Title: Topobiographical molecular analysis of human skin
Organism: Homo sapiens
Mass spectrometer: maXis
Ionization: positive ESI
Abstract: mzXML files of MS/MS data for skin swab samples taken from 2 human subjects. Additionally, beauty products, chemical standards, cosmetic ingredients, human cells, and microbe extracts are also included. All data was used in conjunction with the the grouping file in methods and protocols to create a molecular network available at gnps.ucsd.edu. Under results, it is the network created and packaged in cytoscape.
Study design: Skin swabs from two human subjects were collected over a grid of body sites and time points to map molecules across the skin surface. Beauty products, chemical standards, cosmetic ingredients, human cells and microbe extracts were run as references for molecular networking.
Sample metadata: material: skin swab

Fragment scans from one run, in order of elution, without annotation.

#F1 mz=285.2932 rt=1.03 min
103.074 710
111.118 522
117.091 999
121.103 489
125.095 466
131.104 433
135.117 600
139.110 622
149.130 466
153.129 533
173.154 522
201.184 633
215.200 700
247.239 677

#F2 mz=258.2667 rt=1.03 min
103.074 999
107.085 574
111.114 759
112.125 426
117.092 500
121.101 759
139.110 574
145.124 703
163.073 481
163.145 666
173.156 500
185.185 463
195.176 444
230.225 444

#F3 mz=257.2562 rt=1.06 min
95.086 483
97.063 461
101.056 439
103.074 714
111.083 417
117.090 801
121.101 637
125.099 428
139.112 648
149.133 999
173.152 417
177.163 538
182.154 406
219.213 581

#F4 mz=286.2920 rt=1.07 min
97.066 500
103.075 739
111.116 999
125.099 719
131.106 520
132.112 539
145.125 659
149.132 879
153.128 739
163.148 619
177.163 939
181.161 479
187.171 619
233.215 539

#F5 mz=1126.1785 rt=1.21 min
115.057 94
118.061 77
141.094 74
144.078 74
146.062 124
188.070 999
205.096 814
206.100 141
207.106 104
545.107 98
677.976 74
922.013 320
923.013 168
943.988 108

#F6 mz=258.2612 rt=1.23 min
95.084 500
97.065 304
101.060 284
103.075 999
104.080 274
111.118 460
117.089 402
121.103 265
131.106 803
135.115 362
149.134 637
159.135 539
163.070 529
187.166 313

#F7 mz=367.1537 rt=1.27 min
117.066 71
164.085 71
205.098 52
243.099 42
285.283 55
365.134 999

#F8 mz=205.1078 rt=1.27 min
116.060 41
117.058 117
118.064 144
132.080 79
142.066 69
143.072 125
144.080 92
146.060 235
147.064 48
159.089 64
159.111 40
170.058 81
188.070 999
189.072 171

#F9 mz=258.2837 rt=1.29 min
101.062 785
103.075 999
111.117 642
117.089 606
123.116 660
126.100 464
143.104 428
145.126 500
149.133 571
153.095 446
157.157 464
174.154 446
219.214 678
256.258 571

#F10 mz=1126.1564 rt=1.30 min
117.058 48
159.085 56
188.070 999
189.072 99
205.045 51
205.097 984
206.098 228
482.979 53
682.955 58
789.995 71
884.905 51
922.008 351
923.018 89
1012.803 58

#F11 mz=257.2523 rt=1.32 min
96.089 211
97.064 196
101.060 220
103.075 999
117.090 279
121.102 264
135.119 328
153.128 220
157.127 211
159.136 308
173.152 235
181.158 235
187.170 333
237.218 230

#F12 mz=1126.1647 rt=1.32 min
142.066 68
144.078 72
146.058 166
147.062 68
188.069 849
189.073 205
205.098 999
205.149 85
206.101 247
293.147 88
677.975 117
922.010 439
923.012 225
1011.866 72

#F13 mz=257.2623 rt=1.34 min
97.100 418
103.074 476
111.116 500
117.092 407
125.097 488
131.106 476
149.129 546
159.137 999
163.149 441
167.143 488
177.166 418
187.172 767
201.186 465
215.199 465

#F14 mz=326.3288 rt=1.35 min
103.074 49
109.100 26
123.118 38
125.094 35
125.136 32
159.134 46
187.171 27
201.180 31
249.256 56
267.268 163
285.278 999
286.282 182
303.289 166
304.294 60

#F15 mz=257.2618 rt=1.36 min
97.099 736
101.058 395
103.077 999
107.085 538
115.074 637
117.091 999
125.098 681
131.107 944
145.120 549
149.133 406
159.139 428
163.150 593
187.166 351
219.207 395

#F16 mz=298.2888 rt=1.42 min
97.100 61
103.075 54
109.100 126
123.118 120
125.099 48
145.122 54
173.157 41
201.190 46
239.237 278
240.243 70
257.246 999
258.248 254
275.257 161
276.260 64

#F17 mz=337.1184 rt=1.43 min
103.075 383
115.057 250
152.086 316
257.246 350
335.124 999

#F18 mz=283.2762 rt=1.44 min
95.087 559
103.074 799
111.079 666
117.091 706
121.103 746
123.118 599
125.101 440
135.118 613
139.111 733
145.122 853
149.133 573
153.128 999
163.146 426
201.187 666

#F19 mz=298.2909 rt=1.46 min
95.085 59
103.077 84
109.100 114
123.118 43
127.148 62
137.131 99
155.141 43
239.236 218
240.236 72
257.248 999
258.253 383
259.256 104
275.258 330
276.263 62

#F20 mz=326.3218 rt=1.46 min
95.085 37
103.072 41
109.102 42
117.091 32
123.117 32
153.125 50
219.196 41
267.267 218
268.272 45
285.279 999
286.282 228
287.280 33
303.288 196
304.285 66

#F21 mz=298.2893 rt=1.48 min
95.085 60
109.102 41
111.081 51
117.092 48
153.127 46
173.156 46
180.185 40
237.220 42
239.235 181
240.243 40
257.248 999
258.251 225
275.257 249
276.260 105

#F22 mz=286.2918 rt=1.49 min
103.076 999
111.080 755
111.116 581
115.074 511
139.110 500
153.128 465
159.138 418
173.150 534
181.159 534
216.203 604
219.197 453
229.214 592
243.235 592
247.243 430

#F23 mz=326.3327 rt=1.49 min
95.086 44
103.075 50
111.115 65
153.128 39
181.157 37
201.181 46
215.205 38
265.248 47
267.268 133
268.271 40
285.278 999
286.281 204
303.290 139
304.292 74

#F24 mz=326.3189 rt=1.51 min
95.084 45
97.101 58
123.114 42
125.092 71
143.106 49
201.180 51
243.230 50
249.259 82
267.266 170
268.273 41
285.279 999
286.281 231
303.290 243
304.293 64

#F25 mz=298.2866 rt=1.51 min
97.101 49
98.071 48
103.075 66
109.100 71
110.073 46
115.075 46
123.116 82
221.223 57
239.236 190
240.239 80
257.247 999
258.251 152
275.257 221
276.265 62

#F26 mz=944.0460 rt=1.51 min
273.075 951
469.034 999
524.081 951

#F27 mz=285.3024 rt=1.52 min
103.077 799
109.097 420
111.079 473
117.090 999
125.096 473
125.132 389
131.107 452
135.117 378
159.137 389
177.166 400
187.165 620
195.177 347
201.185 420
266.254 378

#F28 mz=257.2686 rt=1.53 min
97.101 615
103.074 584
110.101 369
117.091 999
123.116 400
131.107 722
139.115 707
149.131 538
173.156 507
178.167 369
187.177 369
207.104 415
213.923 400
219.211 461

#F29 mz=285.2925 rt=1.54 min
97.103 510
103.074 892
117.090 980
121.101 627
139.111 539
149.133 460
163.150 578
167.142 539
173.154 999
187.172 735
205.196 500
209.191 539
243.234 676
265.252 715

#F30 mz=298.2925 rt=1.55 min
103.076 66
109.103 85
117.091 58
141.163 46
155.143 48
205.180 40
219.216 48
221.230 42
239.237 138
240.240 78
257.247 999
258.251 348
275.257 334
276.260 46

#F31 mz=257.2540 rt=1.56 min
95.083 417
103.076 516
111.080 472
115.074 450
117.091 999
125.093 428
135.121 505
145.120 615
149.134 450
153.127 439
159.139 461
173.152 505
187.166 571
202.183 483

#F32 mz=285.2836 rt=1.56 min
115.074 603
117.092 698
121.101 999
125.135 428
126.094 650
135.118 682
153.130 619
159.136 698
163.144 492
173.157 603
177.163 476
201.189 460
205.192 428
215.197 492

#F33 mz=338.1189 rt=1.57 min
206.096 624
239.241 624
257.242 999
336.127 437

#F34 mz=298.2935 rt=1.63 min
95.086 65
101.059 62
123.117 59
129.095 52
149.135 38
191.172 37
221.226 46
239.237 170
240.235 40
255.235 37
257.248 999
258.252 224
275.259 235
276.261 55

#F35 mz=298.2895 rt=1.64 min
95.090 34
99.123 35
111.118 31
123.043 32
123.113 31
125.134 61
165.164 84
185.156 32
239.237 80
257.247 999
258.249 146
259.254 49
275.258 159
276.260 45

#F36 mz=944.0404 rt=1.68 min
335.127 904
622.118 999
870.779 904
942.012 904

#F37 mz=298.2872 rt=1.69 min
103.075 86
117.088 80
123.116 151
159.135 82
173.153 69
213.188 65
239.233 257
240.242 78
256.736 76
257.247 999
258.249 251
259.252 110
275.257 241
276.259 98

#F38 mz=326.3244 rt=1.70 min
95.084 34
103.075 33
109.101 37
111.117 41
123.115 35
137.132 46
247.226 41
249.260 42
267.267 99
268.266 34
285.277 999
286.281 254
303.287 245
304.292 39

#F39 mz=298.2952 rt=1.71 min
95.087 97
103.075 44
109.101 58
151.144 48
159.137 43
165.162 48
237.219 44
239.236 223
257.247 999
258.250 162
259.254 37
275.259 189
276.263 75
289.278 40

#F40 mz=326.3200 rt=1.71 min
95.087 54
103.076 44
109.102 51
123.116 87
137.133 29
267.268 130
268.273 48
285.070 35
285.278 999
286.281 143
287.289 57
303.286 155
304.295 55
317.296 34

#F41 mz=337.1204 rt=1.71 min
267.051 465
331.211 999
335.127 976

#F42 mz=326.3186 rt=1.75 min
103.081 29
109.102 55
123.115 39
137.131 32
151.150 26
167.142 39
173.153 26
267.268 168
268.266 37
285.279 999
286.281 272
287.284 44
303.288 218
304.291 75

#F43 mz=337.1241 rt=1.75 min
166.090 500
221.054 578
227.923 500
257.253 972
293.157 552
315.013 552
335.122 999

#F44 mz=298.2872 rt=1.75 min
95.088 52
97.101 29
122.926 32
125.134 32
163.146 48
165.059 35
201.187 34
239.233 115
257.247 999
258.250 206
259.256 49
275.258 232
276.266 39
277.264 54

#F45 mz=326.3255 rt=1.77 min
95.084 87
103.076 65
109.098 59
123.117 104
187.167 57
233.212 60
265.252 66
267.268 203
268.276 51
283.264 50
285.279 999
286.283 262
303.290 347
304.288 54

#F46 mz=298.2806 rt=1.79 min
101.058 85
103.073 113
109.102 99
123.118 89
125.130 53
137.130 77
205.181 51
221.223 71
239.236 245
240.242 67
257.247 999
258.251 249
275.258 319
276.260 109

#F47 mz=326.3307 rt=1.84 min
123.119 102
137.132 60
153.132 47
171.095 66
193.189 67
201.186 102
206.192 47
215.200 60
267.264 223
268.271 78
285.279 999
286.281 319
296.150 48
303.293 166

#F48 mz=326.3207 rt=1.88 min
111.083 42
117.092 43
125.098 43
151.177 47
156.024 42
163.148 65
191.185 42
267.267 134
268.270 50
285.278 999
286.283 232
299.998 43
303.290 205
304.290 107

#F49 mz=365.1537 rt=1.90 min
129.070 489
134.045 489
243.101 999
253.029 425
267.269 468
269.989 510
303.290 446
320.150 468
332.950 617
346.168 425
347.182 404
363.224 468

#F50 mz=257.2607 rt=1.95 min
101.061 337
103.073 911
111.079 674
117.092 999
121.105 362
125.097 500
133.086 449
135.116 474
163.078 562
201.182 474
209.190 325
215.202 462
237.223 412
239.150 587

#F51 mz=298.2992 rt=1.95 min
111.080 77
117.087 77
123.117 94
142.940 58
149.131 132
187.174 69
221.226 59
239.237 146
240.239 61
257.247 999
258.249 155
259.244 100
275.257 153
276.263 56

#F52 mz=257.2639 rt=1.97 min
101.058 431
103.075 999
109.101 448
117.092 620
121.099 534
131.104 706
135.116 741
139.111 758
145.119 637
153.127 809
173.151 999
174.159 585
181.161 913
239.149 689

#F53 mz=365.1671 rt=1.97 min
154.004 999
173.085 954
217.091 954
285.278 636
286.278 863
315.366 863
328.236 954

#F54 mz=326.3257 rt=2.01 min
97.103 55
103.072 66
109.103 47
120.080 66
131.104 47
137.126 42
145.075 46
201.185 51
250.260 51
267.267 111
285.279 999
286.282 131
303.290 166
304.289 161

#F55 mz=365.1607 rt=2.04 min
119.084 799
120.080 999
129.101 633
147.050 633
166.085 633
167.039 700
167.070 633
204.100 666
225.086 633
243.095 466
303.144 500
326.026 600
363.207 866
363.245 633

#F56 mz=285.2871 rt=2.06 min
95.083 586
117.092 999
121.103 986
131.106 719
135.114 506
139.113 479
149.132 506
167.143 533
171.099 400
187.168 533
215.200 466
216.203 706
267.265 626
283.143 453

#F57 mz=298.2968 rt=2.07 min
109.101 201
117.091 84
145.122 89
151.146 79
165.163 64
166.167 67
167.142 64
187.168 104
239.235 235
257.246 999
258.252 302
275.218 64
275.257 248
276.264 176

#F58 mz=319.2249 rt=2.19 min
125.060 52
133.099 54
139.070 60
149.128 54
159.114 63
161.121 52
171.100 999
172.103 130
188.070 58
209.083 52
272.074 58
274.856 60
285.229 52
302.117 60

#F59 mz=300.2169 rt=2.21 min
95.081 120
133.084 144
137.059 222
177.113 144
201.201 101
239.238 159
240.235 152
257.176 109
257.247 999
258.252 533
275.257 276
283.175 233
284.177 132
285.283 132

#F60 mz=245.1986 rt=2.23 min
95.060 360
113.061 255
127.070 325
132.102 488
133.105 244
143.106 255
155.037 244
155.084 232
197.127 999
202.116 221
204.008 255
207.139 232
221.006 232
243.135 488
